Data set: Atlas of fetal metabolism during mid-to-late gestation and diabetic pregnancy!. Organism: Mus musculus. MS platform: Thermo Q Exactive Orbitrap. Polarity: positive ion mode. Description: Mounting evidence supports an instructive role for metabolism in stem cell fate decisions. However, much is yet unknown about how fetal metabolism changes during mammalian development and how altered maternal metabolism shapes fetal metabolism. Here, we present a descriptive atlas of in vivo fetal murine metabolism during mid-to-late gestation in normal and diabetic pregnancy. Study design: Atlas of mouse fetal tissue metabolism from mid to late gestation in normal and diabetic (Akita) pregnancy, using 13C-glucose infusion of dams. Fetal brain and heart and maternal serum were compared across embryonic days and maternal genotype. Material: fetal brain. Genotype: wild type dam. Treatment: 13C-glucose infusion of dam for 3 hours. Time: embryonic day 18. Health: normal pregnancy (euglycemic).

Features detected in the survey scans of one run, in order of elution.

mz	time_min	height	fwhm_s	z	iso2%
205.1177	20.66	5.4e3	66	-	-
161.0496	20.66	5.3e3	45	-	-
116.1069	20.66	5.0e3	66	-	-
171.1199	20.66	4.9e3	159	-	-
280.2622	20.66	4.7e3	98	-	-
220.9243	20.66	4.6e3	28	-	-
328.9089	20.66	4.6e3	25	-	-
224.9403	20.71	5.9e3	63	-	-
257.9663	20.71	4.7e3	25	-	-
305.2501	20.71	3.7e3	38	-	-
212.1145	20.77	1.5e4	114	-	-
423.1812	20.77	7.8e3	135	-	-
102.0130	20.77	7.5e3	204	-	-
242.9983	20.77	4.5e3	18	-	-
297.9588	20.83	2.7e4	179	-	-
120.0234	20.83	1.5e4	217	-	-
212.1384	20.83	1.4e4	28	-	-
196.9662	20.83	1.3e4	159	-	-
250.9323	20.83	7.2e3	145	-	-
193.1428	20.83	5.1e3	107	-	-
332.0521	20.83	4.4e3	24	-	-
218.9478	20.89	2.4e4	159	-	-
306.9271	20.89	7.4e3	152	-	-
484.8931	20.89	5.4e3	93	-	-
212.1045	20.95	5.0e4	183	-	-
180.1013	20.95	4.9e3	41	-	-
212.1777	21.00	4.0e4	42	-	-
340.9142	21.00	1.7e4	165	-	-
156.0022	21.00	1.4e4	156	-	-
274.9582	21.00	7.1e3	145	-	-
321.9113	21.00	6.8e3	166	-	-
106.9716	21.00	5.4e3	107	-	-
214.9384	21.06	5.4e3	93	-	-
228.9499	21.12	1.3e4	163	-	-
277.9564	21.12	8.8e3	169	-	-
264.9325	21.12	6.4e3	141	-	-
179.0099	21.12	6.2e3	24	-	-
129.0655	21.12	5.3e3	125	-	-
212.0740	21.18	1.9e4	25	-	-
212.1233	21.18	9.5e3	17	-	-
239.9311	21.18	5.6e3	117	-	-
212.0119	21.23	4.4e4	52	-	-
195.9822	21.23	3.6e4	162	-	-
212.1025	21.23	3.2e4	111	-	-
212.1157	21.23	2.1e4	28	-	-
359.9204	21.23	9.8e3	152	-	-
262.9372	21.23	9.2e3	156	-	-
144.0425	21.23	6.0e3	155	-	-
288.1944	21.23	4.4e3	38	-	-
217.9490	21.29	7.4e3	152	-	-
198.1117	21.29	6.2e3	131	-	-
150.0261	21.29	4.9e3	24	-	-
191.0268	21.29	4.2e3	32	-	-
165.0669	21.35	1.7e4	200	-	-
122.9696	21.35	6.0e3	138	-	-
360.9008	21.35	5.8e3	138	-	-
299.9547	21.35	5.6e3	131	-	-
276.0530	21.35	4.1e3	18	-	-
162.0700	21.41	8.0e3	173	-	-
175.9894	21.41	4.8e3	31	-	-
230.1740	21.41	4.4e3	69	-	-
275.9769	21.41	4.3e3	82	-	-
197.0162	21.46	7.6e4	179	-	-
296.9247	21.46	2.4e4	169	-	-
178.9680	21.46	1.7e4	156	-	-
184.9607	21.46	9.7e3	159	-	-
155.9897	21.46	6.7e3	156	-	-
234.2056	21.46	4.2e3	28	-	-
212.1747	21.52	3.4e4	75	-	-
212.1362	21.52	1.8e4	52	-	-
198.9611	21.52	1.2e4	152	-	-
127.0751	21.52	5.9e3	204	-	-
341.9363	21.52	5.3e3	72	-	-
335.9055	21.52	4.8e3	31	-	-
112.0505	21.52	4.4e3	56	-	-
163.0288	21.58	1.9e4	214	-	-
145.0183	21.58	1.9e4	355	-	-
159.0071	21.58	6.6e3	180	-	-
232.1172	21.58	5.4e3	114	-	-
198.0161	21.58	5.0e3	34	-	-
172.1690	21.58	4.5e3	80	-	-
117.0909	21.58	4.0e3	42	-	-
140.0207	21.64	7.3e3	170	-	-
100.0244	21.64	6.1e3	170	-	-
260.9422	21.64	5.3e3	58	-	-
111.0804	21.64	5.0e3	89	-	-
447.3447	21.64	5.0e3	66	-	-
201.9930	21.64	4.4e3	34	-	-
119.0854	21.64	4.4e3	41	-	-
212.1269	21.70	5.2e4	73	-	-
212.0597	21.70	4.6e4	172	-	-
143.0698	21.70	6.2e3	204	-	-
254.0625	21.70	5.9e3	141	-	-
121.9728	21.70	5.9e3	152	-	-
199.0136	21.70	5.1e3	58	-	-
370.9803	21.70	4.5e3	38	-	-
184.0561	21.70	4.5e3	65	-	-
199.9953	21.75	2.8e4	159	-	-
212.0507	21.75	2.0e4	79	-	-
233.9667	21.75	1.5e4	161	-	-
258.9275	21.75	6.6e3	138	-	-
200.9501	21.75	6.1e3	138	-	-
257.9664	21.75	6.0e3	93	-	-
164.0241	21.75	5.4e3	58	-	-
419.9134	21.75	5.4e3	69	-	-
217.0062	21.75	5.2e3	100	-	-
130.0648	21.75	4.0e3	31	-	-
272.0318	21.75	4.0e3	31	-	-
163.0323	21.81	2.0e4	166	-	-
223.9853	21.81	8.4e3	148	-	-
224.9405	21.81	4.9e3	51	-	-
218.1822	21.81	4.9e3	34	-	-
201.0293	21.81	4.5e3	34	-	-
269.0033	21.87	1.4e4	158	-	-
218.9835	21.87	7.3e3	148	-	-
545.9962	21.87	4.9e3	48	-	-
175.9894	21.87	4.5e3	34	-	-
145.0854	21.87	4.3e3	65	-	-
198.0003	21.92	3.1e4	179	-	-
251.9770	21.92	1.9e4	175	-	-
300.9220	21.92	1.1e4	162	-	-
260.9965	21.92	1.0e4	156	-	-
143.0480	21.92	9.1e3	173	-	-
219.9705	21.92	8.0e3	148	-	-
232.1898	21.92	5.0e3	76	-	-
255.2309	21.92	5.0e3	24	-	-
179.0099	21.92	4.9e3	72	-	-
206.1383	21.92	4.5e3	65	-	-
273.9588	21.98	5.1e4	169	-	-
203.0058	21.98	1.1e4	159	-	-
298.9204	21.98	5.6e3	145	-	-
124.0434	21.98	5.0e3	96	-	-
192.1588	21.98	4.8e3	48	-	-
176.1275	21.98	4.6e3	128	-	-
282.9239	22.03	6.2e3	142	-	-
227.1629	22.03	4.1e3	34	-	-
180.0860	22.09	5.6e3	152	-	-
304.9858	22.09	5.0e3	121	-	-
332.0522	22.09	4.8e3	41	-	-
331.0007	22.09	4.2e3	20	-	-
274.9926	22.15	2.4e4	179	-	-
166.0638	22.15	2.3e4	214	-	-
247.9820	22.15	1.9e4	152	-	-
174.0128	22.15	8.8e3	156	-	-
437.8963	22.15	6.1e3	138	-	-
250.9932	22.20	2.8e4	172	-	-
174.0003	22.20	2.6e4	162	-	-
199.9793	22.20	9.9e3	155	-	-
223.0497	22.20	7.1e3	170	-	-
271.0892	22.20	6.7e3	156	-	-
294.0547	22.20	6.6e3	145	-	-
263.9595	22.20	5.9e3	110	-	-
116.0018	22.20	5.7e3	152	-	-
342.1684	22.20	5.4e3	45	-	-
205.1177	22.20	4.9e3	45	-	-
189.1225	22.20	4.8e3	34	-	-
119.0394	22.26	1.2e5	214	-	-
123.0401	22.26	1.1e5	203	1	-
166.0456	22.26	9.6e4	221	1	-
274.9428	22.26	1.7e4	165	-	-
157.0280	22.26	1.3e4	186	-	-
95.0397	22.26	1.3e4	145	-	-
180.0022	22.26	9.7e3	159	-	-
143.0298	22.26	7.9e3	200	-	-
216.0473	22.26	7.5e3	148	-	-
165.0700	22.26	7.4e3	166	-	-
278.9268	22.26	6.6e3	138	-	-
281.9694	22.26	6.4e3	128	-	-
220.1767	22.26	5.6e3	207	-	-
139.0749	22.26	4.9e3	41	-	-
100.0394	22.26	4.9e3	69	-	-
89.0712	22.26	4.8e3	51	-	-
97.9915	22.32	3.9e4	180	-	-
142.0051	22.32	2.7e4	166	-	-
173.0163	22.32	2.6e4	162	-	-
121.0186	22.32	2.5e4	211	-	-
195.9765	22.32	1.9e4	148	-	-
203.9929	22.32	1.1e4	152	-	-
245.0190	22.32	1.0e4	156	-	-
337.9390	22.32	9.5e3	148	-	-
325.9591	22.32	9.2e3	145	-	-
403.9360	22.32	8.9e3	145	-	-
200.9314	22.32	8.8e3	131	-	-
118.0054	22.32	7.3e3	156	-	-
125.0191	22.32	6.5e3	159	-	-
188.0240	22.32	5.3e3	62	-	-
370.2320	22.32	5.3e3	38	-	-
453.9006	22.32	5.2e3	62	-	-
110.0600	22.32	5.2e3	166	-	-
141.0504	22.38	5.4e4	200	1	-
215.9728	22.38	1.8e4	155	-	-
162.0448	22.38	1.3e4	248	-	-
259.9617	22.38	6.7e3	148	-	-
134.0806	22.38	5.7e3	197	-	-
218.1823	22.38	5.1e3	14	-	-
156.9449	22.38	5.0e3	31	-	-
288.1944	22.38	4.8e3	48	-	-
375.9236	22.38	4.6e3	28	-	-
139.0174	22.43	1.3e5	190	-	-
180.0438	22.43	3.0e4	210	-	-
